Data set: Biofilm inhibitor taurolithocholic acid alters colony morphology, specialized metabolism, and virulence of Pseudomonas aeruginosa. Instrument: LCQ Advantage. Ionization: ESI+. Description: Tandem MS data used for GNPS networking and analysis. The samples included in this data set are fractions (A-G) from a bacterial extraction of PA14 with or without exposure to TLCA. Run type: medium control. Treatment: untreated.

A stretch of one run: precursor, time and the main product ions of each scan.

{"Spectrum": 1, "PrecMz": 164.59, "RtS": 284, "peakList": [[58.79,60],[89.75,85],[101.86,135],[106.10,161],[117.73,228],[119.41,218],[120.78,211],[131.55,267],[132.60,999],[133.59,176],[134.28,51],[138.61,28],[146.54,43],[149.55,619],[150.54,586],[162.96,97],[164.83,154]]}

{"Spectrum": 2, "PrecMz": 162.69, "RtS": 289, "peakList": [[82.77,50],[88.57,42],[100.88,360],[105.00,64],[106.63,345],[118.09,88],[118.71,303],[120.41,30],[130.66,84],[134.76,156],[142.85,88],[144.83,491],[148.51,185],[162.77,999]]}

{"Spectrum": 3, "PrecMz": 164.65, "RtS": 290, "peakList": [[88.80,55],[101.79,53],[104.73,101],[118.76,50],[119.84,99],[120.63,61],[131.47,110],[132.54,755],[133.41,136],[134.71,140],[136.20,22],[145.83,205],[146.73,37],[149.65,220],[150.43,999],[164.60,328]]}

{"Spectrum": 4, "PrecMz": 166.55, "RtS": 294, "peakList": [[94.91,95],[104.75,183],[110.62,64],[119.84,300],[120.70,66],[122.57,137],[124.94,113],[132.53,52],[134.38,664],[138.82,56],[148.79,635],[150.56,155],[151.57,219],[152.39,999],[156.48,78],[166.85,453]]}

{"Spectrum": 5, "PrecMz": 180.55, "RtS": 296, "peakList": [[105.69,298],[106.87,209],[122.92,733],[132.34,188],[135.00,51],[148.56,772],[149.58,287],[150.29,252],[152.51,191],[161.30,369],[162.11,297],[162.81,999],[165.47,736],[166.80,64],[173.11,220],[178.86,172],[180.77,891]]}

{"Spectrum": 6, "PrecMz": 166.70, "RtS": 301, "peakList": [[94.54,105],[104.79,332],[120.14,155],[120.95,130],[123.80,53],[133.56,121],[134.67,320],[137.73,236],[138.63,38],[140.48,287],[144.45,52],[147.85,160],[148.65,655],[152.53,999],[162.62,515],[166.65,675]]}

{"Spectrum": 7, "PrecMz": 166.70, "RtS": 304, "peakList": [[84.63,190],[104.58,489],[110.40,45],[119.95,419],[122.49,52],[131.08,238],[133.65,74],[134.66,994],[138.91,197],[147.76,181],[148.67,999],[149.44,365],[152.55,442],[166.91,140]]}

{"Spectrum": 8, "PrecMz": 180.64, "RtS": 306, "peakList": [[95.05,66],[105.75,174],[122.60,338],[136.52,69],[144.62,156],[148.45,344],[151.84,53],[152.69,96],[161.12,48],[161.77,73],[162.71,646],[164.80,40],[180.98,999]]}

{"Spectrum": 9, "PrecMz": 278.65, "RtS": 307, "peakList": [[148.81,320],[166.65,452],[201.80,82],[204.49,999],[209.72,22],[216.76,36],[218.57,150],[234.44,52],[235.86,93],[237.22,77],[246.83,38],[259.58,94],[260.39,51],[263.92,198],[271.33,108]]}

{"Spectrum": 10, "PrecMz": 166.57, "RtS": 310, "peakList": [[82.79,75],[99.70,34],[104.79,280],[106.51,80],[119.77,307],[122.45,99],[133.51,80],[134.58,390],[138.96,72],[148.68,347],[150.20,221],[151.44,75],[152.48,999]]}

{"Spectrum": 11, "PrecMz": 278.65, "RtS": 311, "peakList": [[148.79,872],[166.36,286],[167.01,482],[180.93,74],[204.55,999],[205.37,53],[207.51,283],[216.28,182],[231.63,86],[246.37,57],[249.24,96],[251.06,67],[260.84,94],[278.92,39]]}

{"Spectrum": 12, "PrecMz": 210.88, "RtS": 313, "peakList": [[80.78,66],[108.81,143],[126.55,42],[136.75,73],[146.63,181],[148.85,999],[154.71,44],[166.57,165],[174.57,68],[182.73,548],[184.15,145],[187.87,29],[191.03,54],[192.83,234],[196.38,346],[198.66,323],[210.54,148]]}

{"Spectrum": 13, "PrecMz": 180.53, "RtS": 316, "peakList": [[95.48,75],[104.82,107],[119.86,44],[134.45,176],[136.50,80],[147.92,49],[148.68,225],[151.82,162],[154.67,82],[162.74,999],[166.41,233],[180.81,792]]}

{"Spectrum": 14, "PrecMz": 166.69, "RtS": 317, "peakList": [[104.76,859],[107.95,133],[119.87,233],[122.45,171],[124.55,119],[130.88,57],[132.63,91],[133.28,65],[134.61,570],[147.43,93],[148.79,999],[149.60,77],[151.28,72],[152.48,959],[166.87,210]]}

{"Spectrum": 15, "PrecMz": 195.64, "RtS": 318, "peakList": [[88.56,251],[104.68,79],[120.79,154],[124.58,74],[134.87,26],[147.68,43],[150.75,238],[162.95,622],[163.63,999],[176.50,317],[177.60,149],[178.91,103],[180.66,710],[181.49,584],[183.69,81],[195.53,151]]}

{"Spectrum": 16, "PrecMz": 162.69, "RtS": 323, "peakList": [[82.75,54],[88.65,226],[104.98,437],[106.50,459],[115.96,58],[116.69,67],[118.60,836],[126.78,275],[130.01,304],[130.86,999],[131.95,291],[134.73,261],[144.65,317],[145.42,243],[148.82,163],[149.48,119],[160.77,245],[162.82,776]]}

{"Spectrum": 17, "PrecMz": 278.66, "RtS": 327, "peakList": [[121.56,44],[148.77,370],[165.78,103],[166.57,464],[203.79,32],[204.52,999],[206.84,23],[216.58,24],[221.05,54],[232.69,224],[236.12,81],[246.62,52],[260.11,90],[260.80,326],[264.48,73],[278.76,105]]}

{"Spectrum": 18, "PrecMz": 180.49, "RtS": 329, "peakList": [[70.44,87],[80.46,92],[104.49,99],[122.57,277],[131.07,50],[144.77,111],[147.79,341],[148.73,245],[149.53,476],[152.53,71],[161.47,100],[162.70,517],[165.65,29],[180.73,999]]}

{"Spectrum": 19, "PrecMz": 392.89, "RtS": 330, "peakList": [[112.49,48],[148.91,999],[149.85,377],[150.90,25],[163.68,26],[166.59,389],[167.70,103],[168.64,84],[181.71,30],[258.29,26],[259.18,31],[260.33,63],[261.47,171],[278.70,441],[279.67,774],[280.76,98],[347.55,22],[375.83,20],[380.27,66],[384.44,58]]}

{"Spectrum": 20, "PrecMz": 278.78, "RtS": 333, "peakList": [[148.51,315],[164.64,126],[166.51,366],[188.64,121],[203.02,60],[204.43,999],[206.77,99],[237.61,67],[238.56,241],[260.63,369],[265.18,101],[278.66,178]]}

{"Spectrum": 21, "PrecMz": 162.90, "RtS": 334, "peakList": [[87.54,57],[88.62,265],[104.56,618],[106.54,334],[116.78,326],[118.66,373],[120.69,108],[129.99,105],[130.67,410],[133.63,29],[134.77,60],[136.83,25],[145.72,72],[148.60,243],[149.66,576],[162.81,999]]}

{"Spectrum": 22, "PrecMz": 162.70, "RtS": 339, "peakList": [[88.43,61],[104.83,108],[106.64,381],[116.55,111],[118.79,214],[120.89,137],[129.69,53],[130.54,223],[133.53,23],[144.46,88],[145.08,30],[147.13,34],[148.33,584],[162.81,999]]}

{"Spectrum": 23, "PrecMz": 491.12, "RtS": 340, "peakList": [[247.27,92],[266.02,128],[266.74,381],[378.69,999],[387.35,61],[391.38,106],[409.86,171],[473.56,36],[481.03,120],[491.09,286]]}

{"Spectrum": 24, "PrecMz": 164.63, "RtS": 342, "peakList": [[86.75,49],[89.90,193],[103.81,188],[106.42,288],[117.63,359],[120.84,110],[130.78,48],[131.49,514],[132.55,657],[133.73,647],[136.69,222],[144.34,71],[146.51,96],[147.75,169],[149.52,762],[150.46,999],[164.47,75]]}

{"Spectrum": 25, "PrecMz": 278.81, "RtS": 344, "peakList": [[148.81,318],[166.57,367],[174.82,151],[190.43,202],[204.48,999],[214.90,66],[232.74,96],[233.93,84],[234.82,41],[266.74,51],[278.92,316]]}

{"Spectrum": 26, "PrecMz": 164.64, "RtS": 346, "peakList": [[44.45,79],[67.53,32],[89.34,129],[91.25,63],[104.48,97],[106.61,48],[118.00,141],[119.50,185],[120.55,153],[131.71,765],[132.83,999],[133.71,192],[136.65,57],[147.31,103],[148.86,149],[149.48,425],[150.45,893],[164.63,333]]}

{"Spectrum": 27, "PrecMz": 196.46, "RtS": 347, "peakList": [[107.41,24],[162.35,27],[163.58,999],[168.85,24],[178.67,92],[180.81,136],[181.43,461],[182.79,92],[184.11,21],[196.71,125]]}

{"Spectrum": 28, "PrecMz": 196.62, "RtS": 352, "peakList": [[94.64,44],[112.62,52],[150.83,22],[160.31,24],[162.88,45],[163.64,999],[164.66,45],[178.74,147],[181.38,314],[182.44,23],[187.35,33],[196.67,175]]}

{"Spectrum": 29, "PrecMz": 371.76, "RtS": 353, "peakList": [[127.97,32],[146.11,48],[146.71,95],[214.64,59],[236.65,60],[240.47,99],[258.74,50],[259.48,70],[298.73,22],[322.08,53],[339.64,22],[343.20,48],[353.33,39],[354.80,999],[355.68,236],[371.55,43]]}

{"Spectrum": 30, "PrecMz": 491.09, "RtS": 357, "peakList": [[248.77,103],[266.56,199],[282.93,65],[284.21,29],[318.84,96],[360.57,47],[378.64,999],[382.82,62],[394.84,32],[410.25,43],[484.18,112]]}

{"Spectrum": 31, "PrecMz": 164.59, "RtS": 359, "peakList": [[88.59,85],[89.72,371],[105.97,96],[106.81,138],[117.40,108],[119.11,112],[119.77,267],[120.53,64],[125.13,31],[129.52,121],[131.69,699],[132.73,999],[133.70,109],[134.64,33],[136.39,158],[138.60,43],[146.01,23],[149.52,691],[150.53,897],[164.89,136]]}

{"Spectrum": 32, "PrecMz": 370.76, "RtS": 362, "peakList": [[128.30,67],[240.31,52],[258.73,110],[269.09,78],[284.46,124],[292.36,86],[303.99,23],[310.79,77],[325.97,88],[333.53,54],[335.16,114],[338.83,96],[340.50,37],[352.97,55],[354.82,999]]}

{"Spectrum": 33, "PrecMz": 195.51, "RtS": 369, "peakList": [[107.05,55],[112.62,149],[132.70,144],[134.91,50],[148.24,65],[162.52,386],[163.39,999],[166.62,54],[176.72,447],[178.70,73],[179.70,130],[180.50,509],[181.45,113],[195.60,149]]}

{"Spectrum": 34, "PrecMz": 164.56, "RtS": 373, "peakList": [[75.92,65],[80.59,144],[100.63,34],[104.63,368],[119.08,254],[120.72,120],[121.97,85],[122.76,114],[131.72,475],[132.63,865],[133.65,608],[136.89,103],[138.47,145],[149.76,999],[150.60,654],[164.28,50]]}

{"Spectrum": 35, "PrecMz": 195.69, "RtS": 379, "peakList": [[88.48,51],[106.43,23],[124.39,22],[125.70,116],[133.92,98],[136.25,20],[138.66,52],[154.24,73],[162.82,138],[163.64,999],[166.68,29],[176.91,80],[178.87,56],[180.41,64],[181.36,361]]}

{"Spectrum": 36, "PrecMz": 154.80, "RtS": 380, "peakList": [[58.72,177],[80.45,201],[94.44,431],[108.81,712],[110.50,116],[112.45,83],[125.52,258],[126.55,999],[136.79,538],[140.58,230]]}

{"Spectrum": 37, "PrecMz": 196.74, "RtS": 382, "peakList": [[106.67,31],[112.73,79],[122.83,112],[132.62,61],[163.61,999],[164.24,23],[164.84,203],[168.90,70],[178.97,396],[181.30,599],[182.38,36],[196.90,71]]}

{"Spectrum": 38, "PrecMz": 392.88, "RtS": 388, "peakList": [[113.03,58],[113.64,61],[148.90,943],[149.86,619],[150.97,23],[166.60,399],[167.70,238],[260.33,213],[261.37,323],[278.64,250],[279.65,999],[280.79,22],[343.30,30],[374.72,27]]}

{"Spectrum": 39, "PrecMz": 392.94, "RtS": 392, "peakList": [[148.88,981],[149.93,454],[150.87,56],[166.55,637],[167.60,245],[240.98,21],[260.25,134],[261.42,361],[262.62,70],[278.00,110],[278.75,514],[279.66,999],[280.74,50],[392.61,44]]}

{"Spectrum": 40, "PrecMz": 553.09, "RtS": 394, "peakList": [[226.85,455],[243.72,971],[283.95,212],[368.77,51],[407.01,420],[493.25,679],[515.66,179],[523.99,477],[529.31,461],[535.79,164],[553.23,999]]}

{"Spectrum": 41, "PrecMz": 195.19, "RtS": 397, "peakList": [[135.00,90],[139.49,23],[148.84,191],[162.64,999],[165.64,22],[166.80,195],[172.19,59],[176.73,262],[179.70,208],[180.38,350],[183.60,40]]}

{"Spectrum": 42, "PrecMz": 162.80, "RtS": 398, "peakList": [[104.74,523],[106.57,447],[112.73,73],[116.80,583],[118.67,712],[119.28,143],[130.69,251],[131.51,103],[133.40,129],[136.65,140],[143.58,166],[144.54,269],[147.72,718],[148.35,170],[162.86,999]]}

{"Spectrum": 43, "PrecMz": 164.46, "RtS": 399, "peakList": [[102.73,193],[104.83,118],[106.54,92],[117.60,447],[120.76,216],[131.56,631],[132.87,999],[133.68,227],[134.45,217],[136.42,59],[146.63,167],[148.48,282],[149.42,778],[150.35,511],[164.75,441]]}

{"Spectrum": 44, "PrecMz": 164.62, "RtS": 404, "peakList": [[104.79,110],[117.75,39],[120.83,250],[121.71,95],[131.40,263],[132.62,762],[133.65,251],[134.65,67],[145.92,54],[146.89,21],[148.88,42],[149.59,453],[150.51,999]]}

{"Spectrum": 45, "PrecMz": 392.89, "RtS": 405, "peakList": [[148.90,999],[149.96,343],[150.92,69],[166.63,378],[167.68,233],[257.51,20],[258.23,39],[260.14,159],[261.27,186],[277.31,31],[278.57,509],[279.62,520],[280.74,94],[328.77,25]]}

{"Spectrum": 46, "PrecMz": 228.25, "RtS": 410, "peakList": [[115.78,129],[166.73,223],[182.80,501],[184.83,240],[192.79,427],[195.32,374],[201.06,280],[210.45,999],[212.57,114],[226.72,305],[228.20,47]]}

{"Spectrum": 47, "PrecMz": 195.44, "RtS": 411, "peakList": [[102.11,41],[112.93,102],[118.91,61],[123.73,38],[132.52,83],[138.76,95],[152.86,52],[161.49,143],[162.51,999],[163.76,116],[166.70,402],[172.15,264],[175.83,20],[176.82,492],[180.28,419],[195.72,91]]}

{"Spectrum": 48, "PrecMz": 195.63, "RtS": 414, "peakList": [[88.60,25],[133.33,22],[150.81,24],[162.84,74],[163.59,999],[176.84,84],[178.96,135],[180.04,112],[180.73,49],[181.41,462],[182.43,48],[195.48,97]]}

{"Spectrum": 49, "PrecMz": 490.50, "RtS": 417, "peakList": [[248.74,89],[266.66,636],[273.82,128],[283.26,70],[376.73,179],[377.79,226],[378.68,999],[391.11,36],[393.99,50],[395.48,124],[401.65,49],[415.35,94],[429.78,85]]}

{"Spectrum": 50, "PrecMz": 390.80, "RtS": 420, "peakList": [[112.43,57],[148.88,999],[166.64,535],[260.25,220],[278.62,716]]}

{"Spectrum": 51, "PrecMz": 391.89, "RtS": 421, "peakList": [[111.92,23],[112.63,47],[148.89,886],[149.85,26],[166.61,401],[259.58,74],[260.45,325],[278.60,999]]}

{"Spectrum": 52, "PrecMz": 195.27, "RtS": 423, "peakList": [[85.75,84],[120.72,26],[124.59,34],[132.69,88],[162.64,999],[166.71,33],[176.63,175],[179.18,73],[180.21,226],[194.90,419]]}

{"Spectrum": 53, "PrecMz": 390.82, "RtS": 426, "peakList": [[148.88,999],[166.64,417],[260.18,115],[278.64,627]]}

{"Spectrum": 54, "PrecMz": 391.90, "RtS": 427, "peakList": [[112.43,38],[148.89,999],[149.99,62],[166.66,463],[257.58,24],[259.70,98],[260.47,270],[278.60,916],[279.72,57]]}

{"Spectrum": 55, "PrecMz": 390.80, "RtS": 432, "peakList": [[112.61,23],[148.85,999],[166.62,408],[260.50,145],[277.60,27],[278.61,491]]}

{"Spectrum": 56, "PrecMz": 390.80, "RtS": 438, "peakList": [[112.48,39],[148.86,999],[166.61,520],[260.41,209],[277.23,36],[278.55,660],[390.73,21]]}

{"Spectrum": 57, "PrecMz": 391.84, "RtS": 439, "peakList": [[112.62,45],[148.88,999],[149.82,30],[166.67,564],[259.15,38],[259.86,34],[260.46,278],[277.97,80],[278.65,979],[279.77,32]]}

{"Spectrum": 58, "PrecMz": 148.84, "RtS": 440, "peakList": [[58.97,77],[72.16,135],[86.87,66],[101.74,57],[107.59,210],[114.77,29],[116.50,893],[129.57,121],[130.67,73],[131.55,40],[132.80,48],[134.58,407],[138.55,46],[145.89,80],[148.92,999]]}

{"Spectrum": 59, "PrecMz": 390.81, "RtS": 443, "peakList": [[112.65,29],[148.88,999],[165.94,42],[166.66,420],[260.29,170],[278.60,759]]}

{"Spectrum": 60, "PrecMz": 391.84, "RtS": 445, "peakList": [[112.55,43],[148.88,986],[149.80,58],[166.68,513],[259.59,44],[260.37,286],[277.86,23],[278.66,999],[279.69,24]]}

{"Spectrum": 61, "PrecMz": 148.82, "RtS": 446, "peakList": [[102.66,48],[116.43,999],[119.41,106],[120.66,62],[130.87,109],[133.54,76],[134.37,205],[147.04,111],[148.88,852]]}

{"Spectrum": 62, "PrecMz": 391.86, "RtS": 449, "peakList": [[112.57,36],[148.88,999],[166.62,468],[259.64,77],[260.43,204],[277.86,89],[278.69,786],[279.77,37]]}

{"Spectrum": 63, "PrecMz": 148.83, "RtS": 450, "peakList": [[101.60,120],[106.79,254],[114.38,221],[116.53,999],[118.18,53],[119.77,66],[120.65,154],[121.72,58],[130.83,107],[134.50,741],[138.24,55],[148.74,539]]}
